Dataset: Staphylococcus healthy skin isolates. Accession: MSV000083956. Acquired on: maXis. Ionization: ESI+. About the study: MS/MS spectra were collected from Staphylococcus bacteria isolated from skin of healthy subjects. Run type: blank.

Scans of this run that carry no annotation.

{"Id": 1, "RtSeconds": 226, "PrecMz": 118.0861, "peaks": [[108.907, 100.0]]}

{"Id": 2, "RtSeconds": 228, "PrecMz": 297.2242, "peaks": [[257.247, 100.0], [297.225, 56.8], [103.068, 23.0], [239.206, 18.1], [89.061, 15.1], [172.114, 15.1], [275.264, 14.5], [279.194, 14.5], [239.239, 13.9], [177.122, 13.6], [197.125, 13.3], [229.198, 12.7], [242.163, 12.7], [234.077, 12.4]]}

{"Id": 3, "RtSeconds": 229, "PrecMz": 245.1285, "peaks": [[203.037, 100.0], [115.065, 58.6], [189.035, 53.9], [102.070, 52.3], [167.104, 40.6], [149.143, 39.8], [217.142, 37.5], [238.872, 25.8]]}

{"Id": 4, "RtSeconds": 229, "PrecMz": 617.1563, "peaks": [[412.067, 100.0], [411.055, 58.9], [410.064, 48.1], [116.052, 40.6], [413.078, 22.7], [260.040, 19.2], [322.948, 16.8], [239.951, 16.5], [407.979, 13.8], [410.798, 12.2], [414.234, 12.2], [422.943, 12.2], [384.717, 11.4], [595.045, 11.1]]}

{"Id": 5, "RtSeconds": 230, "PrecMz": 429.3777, "peaks": [[429.380, 100.0], [283.239, 22.6], [395.340, 16.0], [327.194, 15.5], [233.084, 15.3], [388.317, 15.3], [354.303, 14.1], [395.374, 14.1], [302.253, 13.1], [409.123, 13.1], [160.114, 12.6], [400.316, 12.6], [411.340, 11.4], [273.173, 10.7]]}

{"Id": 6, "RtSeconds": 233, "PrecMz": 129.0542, "peaks": [[128.068, 100.0], [129.050, 90.4], [128.108, 75.0]]}

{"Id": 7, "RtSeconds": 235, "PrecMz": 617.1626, "peaks": [[412.067, 100.0], [411.060, 90.0], [410.061, 67.7], [172.124, 50.4], [413.055, 39.3], [116.055, 25.5], [172.105, 21.1], [297.314, 18.5], [229.925, 17.9], [460.021, 15.8], [309.077, 14.7], [410.705, 14.4], [238.959, 12.3], [451.089, 10.0]]}

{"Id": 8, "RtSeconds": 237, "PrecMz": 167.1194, "peaks": [[167.117, 100.0], [144.004, 42.7], [151.097, 16.2], [162.019, 16.2], [109.024, 12.9], [125.977, 7.6]]}

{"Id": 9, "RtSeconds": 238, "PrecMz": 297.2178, "peaks": [[257.246, 100.0], [95.083, 21.2], [239.240, 20.0], [275.267, 19.1], [252.049, 18.5], [257.157, 17.3], [209.195, 14.6], [211.118, 14.6], [129.058, 14.3], [164.010, 14.3], [169.116, 14.0], [263.197, 13.1], [274.051, 13.1], [280.137, 13.1]]}

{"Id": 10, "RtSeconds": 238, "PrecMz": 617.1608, "peaks": [[411.067, 100.0], [412.060, 75.0], [410.067, 44.6], [413.079, 31.2], [359.246, 23.8], [116.042, 20.8], [116.058, 18.5], [173.116, 17.3], [292.220, 17.3], [524.718, 17.3], [510.925, 16.5], [295.265, 16.1], [455.949, 15.8], [414.034, 15.4]]}

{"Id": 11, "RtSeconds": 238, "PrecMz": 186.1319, "peaks": [[163.115, 100.0], [186.133, 67.8], [184.088, 14.9], [164.125, 13.1], [99.064, 10.7], [145.102, 10.4], [181.008, 10.4], [155.083, 7.6], [179.980, 7.1], [181.137, 6.9], [171.967, 5.8], [181.127, 5.6]]}

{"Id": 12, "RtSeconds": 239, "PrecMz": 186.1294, "peaks": [[163.114, 100.0], [181.130, 16.0], [127.105, 15.8], [146.098, 11.8], [145.107, 10.6], [169.083, 8.6], [149.135, 8.0], [116.996, 6.6], [164.126, 6.6]]}

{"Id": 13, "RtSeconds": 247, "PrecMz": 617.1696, "peaks": [[412.067, 100.0], [410.070, 68.4], [411.072, 62.0], [172.118, 59.0], [413.063, 50.7], [414.062, 31.6], [411.039, 29.3], [578.486, 24.1], [221.112, 21.4], [173.120, 19.9], [267.099, 17.3], [358.047, 16.2], [404.110, 15.8], [539.354, 15.4]]}

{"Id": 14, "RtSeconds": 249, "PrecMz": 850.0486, "peaks": [[807.997, 100.0], [850.043, 37.9], [809.011, 18.5], [807.915, 12.5], [675.969, 9.3], [451.955, 6.7], [655.983, 4.8], [175.999, 4.7], [807.848, 4.4], [263.957, 4.2]]}

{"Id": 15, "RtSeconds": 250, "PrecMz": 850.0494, "peaks": [[808.006, 100.0], [850.055, 37.1], [808.986, 20.9], [655.981, 12.5], [236.957, 12.2], [563.966, 9.3], [807.895, 9.0], [675.963, 8.8], [807.819, 7.7], [339.955, 7.6], [227.924, 7.0], [765.955, 6.4], [155.004, 6.2], [543.962, 6.1]]}

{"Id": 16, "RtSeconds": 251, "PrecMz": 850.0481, "peaks": [[807.999, 100.0], [850.039, 29.4], [809.024, 19.5], [808.994, 15.5], [563.965, 15.2], [807.901, 12.7], [675.997, 8.6], [232.922, 7.5], [694.003, 7.3], [807.792, 7.2], [543.969, 6.7], [176.001, 6.6], [695.992, 6.3], [552.106, 6.0]]}

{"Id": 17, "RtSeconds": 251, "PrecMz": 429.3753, "peaks": [[429.378, 100.0], [271.200, 40.0], [413.377, 39.2], [215.140, 38.1], [427.290, 29.4], [180.993, 27.9], [233.091, 23.4], [305.854, 22.6], [199.152, 22.3], [189.158, 20.4], [221.035, 20.4], [347.984, 20.4], [224.036, 19.3], [219.109, 18.9]]}

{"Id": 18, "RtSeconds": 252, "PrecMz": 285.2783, "peaks": [[285.281, 100.0], [215.206, 16.3], [123.111, 14.9], [107.086, 13.3], [125.129, 11.7], [233.206, 10.7], [247.246, 10.7], [198.956, 10.3], [265.273, 10.3], [89.057, 9.5], [243.205, 8.7], [181.085, 7.5]]}

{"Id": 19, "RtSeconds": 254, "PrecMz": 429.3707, "peaks": [[429.365, 100.0], [175.106, 44.3], [251.001, 31.4], [229.149, 24.7], [161.135, 23.0], [260.099, 22.2], [238.109, 21.8], [201.158, 21.3], [181.911, 20.1], [235.247, 20.1], [243.035, 20.1], [411.361, 19.7], [175.155, 19.2], [404.056, 18.8]]}

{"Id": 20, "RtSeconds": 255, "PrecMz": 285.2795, "peaks": [[285.276, 100.0], [265.257, 12.5], [185.138, 11.2], [201.040, 10.3], [169.078, 8.1], [89.055, 7.8], [171.082, 7.5], [242.149, 7.5], [265.926, 7.5], [187.032, 7.3], [125.092, 3.3], [205.196, 2.1]]}

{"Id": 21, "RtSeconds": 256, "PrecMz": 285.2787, "peaks": [[285.283, 100.0], [244.241, 18.9], [159.139, 17.7], [139.115, 16.2], [173.148, 13.5], [117.094, 13.3], [171.143, 13.0], [283.245, 12.3], [269.178, 11.8], [249.170, 11.1], [135.112, 10.6], [266.259, 10.6], [267.157, 10.6], [153.127, 10.3]]}

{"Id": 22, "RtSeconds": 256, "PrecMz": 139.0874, "peaks": [[139.089, 100.0], [110.084, 15.2], [112.033, 15.2], [121.081, 11.0]]}

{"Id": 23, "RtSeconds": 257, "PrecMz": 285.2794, "peaks": [[285.281, 100.0], [104.077, 10.0], [85.099, 9.7], [249.078, 9.0], [101.062, 8.7], [177.150, 8.7], [213.190, 8.2], [157.046, 7.9], [135.108, 7.0], [247.232, 6.9], [248.011, 6.7], [248.231, 6.7], [90.977, 6.6], [195.160, 6.6]]}

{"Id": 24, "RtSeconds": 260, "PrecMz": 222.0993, "peaks": [[222.097, 100.0], [172.114, 47.0], [194.008, 25.7], [198.019, 24.8], [204.077, 16.3], [197.010, 14.9], [199.990, 5.4]]}

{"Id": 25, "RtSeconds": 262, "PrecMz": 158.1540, "peaks": [[158.157, 100.0], [102.090, 8.0], [139.015, 7.5], [133.968, 5.2], [88.969, 4.7]]}

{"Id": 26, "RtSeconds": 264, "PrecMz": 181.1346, "peaks": [[181.136, 100.0], [140.004, 12.3], [159.977, 12.3], [163.119, 11.9], [153.137, 11.6], [157.971, 10.2], [139.035, 9.1]]}

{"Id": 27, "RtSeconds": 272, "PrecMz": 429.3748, "peaks": [[429.371, 100.0], [413.376, 28.3], [159.119, 25.3], [85.074, 23.0], [169.091, 23.0], [131.088, 22.3], [185.135, 20.8], [105.071, 20.0], [97.095, 19.3], [255.105, 18.9], [207.038, 17.4], [373.042, 17.4], [411.353, 17.4], [199.153, 16.6]]}

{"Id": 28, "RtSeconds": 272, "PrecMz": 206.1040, "peaks": [[206.102, 100.0], [148.979, 17.6], [105.039, 15.2], [84.961, 13.5], [172.118, 12.6]]}

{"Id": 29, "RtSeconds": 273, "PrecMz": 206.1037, "peaks": [[206.106, 100.0], [172.112, 22.5], [148.111, 12.2], [188.137, 10.5], [179.995, 10.1]]}

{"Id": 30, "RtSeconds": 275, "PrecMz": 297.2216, "peaks": [[257.247, 100.0], [297.225, 75.0], [258.250, 55.6], [239.231, 45.8], [275.268, 44.9], [222.129, 37.0], [237.223, 33.3], [121.061, 26.9], [221.143, 26.9], [125.104, 26.4], [295.183, 24.5], [230.161, 23.6], [242.161, 22.7], [121.106, 22.2]]}

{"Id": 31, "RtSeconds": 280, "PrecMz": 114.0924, "peaks": [[114.090, 100.0], [113.023, 20.8], [114.059, 11.8]]}

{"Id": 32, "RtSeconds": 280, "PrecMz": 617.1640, "peaks": [[412.066, 100.0], [412.023, 46.7], [172.119, 40.5], [410.060, 40.0], [411.052, 29.6], [116.038, 21.1], [173.115, 13.6], [410.954, 12.0], [411.016, 11.7], [414.055, 11.5], [413.056, 11.2], [178.091, 10.7], [275.116, 10.7], [252.780, 10.1]]}

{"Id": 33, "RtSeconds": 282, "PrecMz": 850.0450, "peaks": [[808.003, 100.0], [850.045, 44.4], [808.997, 27.8], [675.965, 14.3], [411.962, 9.8], [339.943, 9.6], [320.924, 9.3], [655.965, 9.2], [391.727, 8.5], [319.924, 8.0], [543.962, 8.0], [359.949, 7.7], [807.822, 7.4], [236.954, 7.3]]}

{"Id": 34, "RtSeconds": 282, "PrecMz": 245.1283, "peaks": [[203.039, 100.0], [98.055, 39.3], [205.036, 36.8], [212.160, 34.8], [177.024, 32.9], [209.191, 29.7], [120.082, 21.9], [218.128, 12.9], [209.113, 11.6], [221.021, 8.4]]}

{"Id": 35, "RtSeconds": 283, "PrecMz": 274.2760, "peaks": [[274.277, 100.0], [256.264, 18.2], [215.128, 13.7], [107.071, 10.6], [257.211, 10.4], [105.039, 10.1], [256.290, 9.9], [212.137, 7.3]]}

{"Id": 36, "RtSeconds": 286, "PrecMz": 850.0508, "peaks": [[807.997, 100.0], [850.040, 24.3], [675.966, 14.9], [809.005, 14.1], [807.884, 8.9], [411.949, 6.0], [543.961, 6.0], [221.953, 5.6], [693.985, 5.5], [454.958, 5.1], [319.937, 5.0], [695.979, 5.0], [307.926, 4.7], [299.924, 4.6]]}

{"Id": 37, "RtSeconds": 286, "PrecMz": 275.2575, "peaks": [[190.968, 100.0], [249.103, 75.0], [107.056, 72.1], [169.093, 48.5]]}

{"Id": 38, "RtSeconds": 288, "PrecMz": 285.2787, "peaks": [[232.085, 100.0], [163.151, 87.2], [103.062, 85.9], [83.089, 82.1], [225.185, 79.5], [111.083, 77.0], [75.042, 71.8], [202.173, 70.5], [213.994, 70.5], [251.161, 65.4], [163.117, 64.1], [91.053, 60.3], [115.072, 60.3], [243.242, 60.3]]}

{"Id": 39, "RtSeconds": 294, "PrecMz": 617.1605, "peaks": [[411.070, 100.0], [412.063, 85.3], [410.057, 34.5], [172.096, 33.0], [413.069, 30.7], [116.057, 15.0], [310.807, 13.5], [335.021, 11.9], [415.008, 11.7], [277.011, 10.9], [411.028, 10.7], [240.954, 10.2], [325.270, 7.9], [414.033, 6.9]]}

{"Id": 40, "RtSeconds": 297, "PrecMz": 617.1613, "peaks": [[412.064, 100.0], [411.063, 55.7], [410.063, 44.3], [413.069, 17.2], [411.996, 12.3], [414.067, 9.5], [251.117, 8.5], [172.116, 8.3], [116.055, 7.8], [597.111, 7.8], [276.844, 7.1], [239.975, 6.3], [374.744, 6.3], [411.956, 6.3]]}

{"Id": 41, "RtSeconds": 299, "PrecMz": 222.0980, "peaks": [[222.102, 100.0], [204.096, 28.6], [194.075, 20.9], [144.971, 20.4], [161.094, 20.4], [116.040, 16.0]]}

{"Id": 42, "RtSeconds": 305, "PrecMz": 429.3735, "peaks": [[429.377, 100.0], [256.214, 38.2], [279.127, 29.3], [427.349, 27.0], [409.297, 26.6], [273.223, 26.2], [247.249, 25.5], [395.366, 25.1], [377.090, 24.7], [189.159, 22.0], [121.083, 21.6], [412.099, 21.6], [212.143, 21.2], [271.210, 21.2]]}

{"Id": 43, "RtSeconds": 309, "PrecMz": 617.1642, "peaks": [[412.072, 100.0], [411.063, 49.6], [410.072, 43.4], [172.113, 42.6], [414.058, 32.2], [413.057, 17.7], [407.032, 17.1], [410.031, 14.6], [450.886, 14.6], [116.051, 14.0], [250.967, 14.0], [297.222, 14.0], [373.947, 13.4], [579.091, 12.3]]}

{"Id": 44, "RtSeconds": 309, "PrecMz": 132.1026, "peaks": [[132.104, 100.0], [86.096, 18.9]]}

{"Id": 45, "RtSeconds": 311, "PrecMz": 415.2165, "peaks": [[119.085, 100.0], [281.137, 25.6], [135.081, 22.4], [235.127, 14.5], [372.318, 13.9], [120.089, 13.6], [159.064, 13.4], [297.252, 13.0], [159.115, 12.2], [317.288, 11.7], [262.255, 10.9], [316.257, 10.9], [413.375, 10.4], [129.053, 9.8]]}

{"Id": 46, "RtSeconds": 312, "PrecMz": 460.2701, "peaks": [[460.268, 100.0], [119.088, 94.4], [415.210, 59.7], [281.143, 34.2], [416.212, 21.4], [120.090, 17.1], [135.081, 16.1], [147.067, 15.6], [287.269, 14.5], [116.990, 13.0], [136.091, 13.0], [159.101, 12.5], [349.236, 12.2], [107.083, 12.0]]}

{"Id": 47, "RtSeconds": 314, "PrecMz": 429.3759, "peaks": [[119.086, 100.0], [415.215, 46.3], [135.080, 44.8], [281.139, 12.8], [429.374, 12.7], [133.067, 12.1], [411.362, 10.9], [134.078, 8.6], [341.237, 8.5], [175.113, 8.1], [75.064, 7.8], [147.087, 7.8], [219.104, 7.5], [95.079, 7.0]]}

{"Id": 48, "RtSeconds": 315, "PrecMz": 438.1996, "peaks": [[117.994, 100.0], [218.160, 94.6], [304.787, 79.7], [327.134, 79.7], [259.106, 77.0], [149.132, 71.6], [431.006, 64.9], [286.242, 63.5], [419.069, 59.5], [341.243, 56.8], [230.102, 51.4], [307.070, 39.2], [368.064, 35.1], [401.270, 35.1]]}

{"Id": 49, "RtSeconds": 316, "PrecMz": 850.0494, "peaks": [[808.002, 100.0], [850.051, 34.9], [808.988, 29.9], [563.964, 15.8], [810.016, 15.1], [543.954, 13.7], [675.973, 10.6], [175.983, 8.3], [725.986, 8.3], [566.922, 7.3], [292.921, 6.5], [315.955, 6.0], [412.912, 6.0], [594.726, 6.0]]}

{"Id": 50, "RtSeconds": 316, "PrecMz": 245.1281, "peaks": [[227.214, 100.0], [120.082, 88.7], [99.060, 80.7], [154.075, 77.4], [181.102, 75.8], [153.064, 61.3], [124.065, 27.4]]}

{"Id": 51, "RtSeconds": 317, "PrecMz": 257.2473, "peaks": [[85.104, 100.0], [215.197, 86.1], [235.055, 72.2], [237.227, 69.6], [89.056, 68.4], [197.145, 63.3], [144.107, 62.0], [219.125, 62.0], [145.124, 60.8], [95.074, 57.0], [197.109, 53.1], [223.024, 51.9], [252.053, 48.1]]}

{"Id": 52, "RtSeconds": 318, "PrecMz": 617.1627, "peaks": [[412.064, 100.0], [410.054, 27.3], [411.061, 23.3], [413.051, 16.0], [414.053, 12.3], [353.969, 11.0], [299.986, 9.8], [325.945, 8.3], [288.935, 7.8], [408.462, 7.7], [410.102, 7.5], [276.818, 7.3], [294.196, 7.0], [366.135, 6.8]]}

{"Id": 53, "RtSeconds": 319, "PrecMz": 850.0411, "peaks": [[808.000, 100.0], [850.039, 43.1], [809.002, 22.0], [695.980, 11.8], [592.648, 10.2], [296.806, 9.8], [675.983, 9.2], [543.946, 9.1], [247.990, 8.9], [348.965, 8.9], [436.949, 8.9], [809.923, 8.5], [243.917, 8.0], [245.954, 8.0]]}

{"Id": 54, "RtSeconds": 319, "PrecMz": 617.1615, "peaks": [[412.065, 100.0], [410.064, 41.1], [411.064, 38.6], [172.115, 15.8], [240.949, 15.7], [414.073, 11.2], [238.940, 10.9], [258.102, 9.4], [413.027, 8.4], [412.012, 8.1], [274.934, 7.6], [573.709, 6.9], [394.180, 6.8], [173.013, 6.4]]}

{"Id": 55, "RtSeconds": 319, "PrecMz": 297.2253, "peaks": [[257.245, 100.0], [239.238, 42.2], [257.209, 41.0], [87.044, 32.4], [91.053, 21.3], [237.219, 20.9], [279.181, 19.7], [242.154, 18.8], [221.223, 18.4], [203.112, 16.8], [258.246, 16.8], [256.231, 14.8], [210.854, 14.3]]}

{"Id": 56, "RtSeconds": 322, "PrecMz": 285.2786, "peaks": [[285.277, 100.0], [101.055, 8.1], [202.195, 7.8], [167.135, 7.7], [195.160, 7.7], [87.046, 7.6], [121.084, 7.0], [269.026, 7.0], [202.849, 6.8], [205.185, 6.1], [281.065, 6.0], [187.168, 5.4], [191.183, 5.4], [248.227, 4.8]]}

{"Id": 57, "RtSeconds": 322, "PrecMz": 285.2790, "peaks": [[285.281, 100.0], [213.175, 16.3], [85.103, 12.3], [246.919, 10.7], [137.137, 9.1], [227.173, 8.5], [247.247, 8.1], [248.249, 8.1], [177.154, 7.8], [213.128, 7.7], [243.232, 7.7], [97.062, 7.3], [101.061, 7.2], [266.234, 6.5]]}

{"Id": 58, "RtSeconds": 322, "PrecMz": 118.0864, "peaks": [[118.088, 100.0], [118.062, 11.7], [118.287, 4.8]]}

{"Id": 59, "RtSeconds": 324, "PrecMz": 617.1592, "peaks": [[410.064, 100.0], [411.069, 64.2], [412.061, 57.3], [413.069, 19.2], [172.123, 16.3], [116.055, 16.1], [305.319, 14.1], [411.040, 14.1], [410.998, 12.8], [272.869, 12.3], [359.260, 11.6], [410.008, 11.4], [578.083, 11.2], [238.957, 9.4]]}

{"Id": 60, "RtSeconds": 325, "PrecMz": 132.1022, "peaks": [[132.102, 100.0], [86.096, 48.6]]}
